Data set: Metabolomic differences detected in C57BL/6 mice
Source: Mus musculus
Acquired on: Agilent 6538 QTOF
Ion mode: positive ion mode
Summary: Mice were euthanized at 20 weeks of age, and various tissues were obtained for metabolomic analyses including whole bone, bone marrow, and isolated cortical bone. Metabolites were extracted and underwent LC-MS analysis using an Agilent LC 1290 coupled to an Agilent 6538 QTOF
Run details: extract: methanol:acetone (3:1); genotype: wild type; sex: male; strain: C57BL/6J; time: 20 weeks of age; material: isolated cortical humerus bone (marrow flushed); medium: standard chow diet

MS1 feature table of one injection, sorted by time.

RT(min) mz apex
3.93 1034.523 1.3e3
3.93 1066.479 1.3e3
3.95 444.793 2.8e3
3.95 452.824 2.0e3
3.95 638.727 2.0e3
3.95 780.643 1.8e3
3.95 890.612 1.8e3
3.95 738.663 1.8e3
3.95 612.725 1.8e3
3.95 240.235 1.8e3
3.95 544.735 1.7e3
3.95 822.626 1.7e3
3.95 644.674 1.6e3
3.95 728.631 1.5e3
3.95 644.850 1.5e3
3.95 1032.534 1.5e3
3.95 896.562 1.4e3
3.95 568.745 1.4e3
3.95 774.698 1.4e3
3.97 272.178 9.1e3
3.97 226.948 8.7e3
3.97 242.922 8.7e3
3.97 264.839 5.6e3
3.97 234.891 5.6e3
3.97 258.896 4.5e3
3.97 292.208 4.2e3
3.97 106.948 3.9e3
3.97 426.825 2.7e3
3.97 442.800 2.6e3
3.97 418.794 2.5e3
3.97 368.864 2.5e3
3.97 158.149 2.4e3
3.97 658.398 2.2e3
3.97 174.934 2.1e3
3.97 764.664 2.1e3
3.97 848.630 1.7e3
3.97 126.089 1.7e3
3.97 664.731 1.6e3
3.97 486.778 1.6e3
3.97 502.751 1.5e3
3.97 580.767 1.4e3
3.97 1008.523 1.3e3
3.97 680.705 1.3e3
3.97 526.761 1.3e3
3.97 880.590 1.3e3
4.00 176.141 4.2e3
4.00 314.187 3.5e3
4.00 158.959 3.1e3
4.00 124.920 2.1e3
4.00 562.797 2.0e3
4.00 268.257 2.0e3
4.00 128.140 1.9e3
4.00 197.979 1.9e3
4.00 342.070 1.8e3
4.00 832.661 1.5e3
4.00 958.602 1.4e3
4.00 816.682 1.3e3
4.00 782.646 1.2e3
4.02 222.164 7.2e3
4.02 619.840 4.7e3
4.02 608.369 4.4e3
4.02 624.341 3.5e3
4.02 185.162 2.9e3
4.02 208.147 2.4e3
4.02 652.334 2.1e3
4.04 616.355 6.1e3
4.04 1213.687 5.4e3
4.04 611.856 2.7e3
4.04 227.939 2.5e3
4.04 1197.719 2.4e3
4.07 406.881 6.3e3
4.07 571.260 6.2e3
4.07 555.289 4.9e3
4.07 470.028 3.1e3
4.07 555.871 2.6e3
4.07 466.836 1.7e3
4.09 441.988 9.0e3
4.09 537.906 8.6e3
4.09 334.949 8.6e3
4.09 163.975 6.9e3
4.09 392.909 6.3e3
4.09 789.911 5.9e3
4.09 350.920 5.6e3
4.09 757.966 5.1e3
4.09 539.900 5.1e3
4.09 364.901 5.0e3
4.09 694.925 4.8e3
4.09 523.040 4.4e3
4.09 333.950 4.2e3
4.09 339.009 4.1e3
4.09 819.387 4.1e3
4.09 114.062 3.7e3
4.09 539.262 3.6e3
4.09 595.858 3.6e3
4.09 742.856 3.5e3
4.09 301.049 3.4e3
4.09 694.430 3.3e3
4.09 729.974 2.8e3
4.09 978.891 2.6e3
4.09 450.865 2.5e3
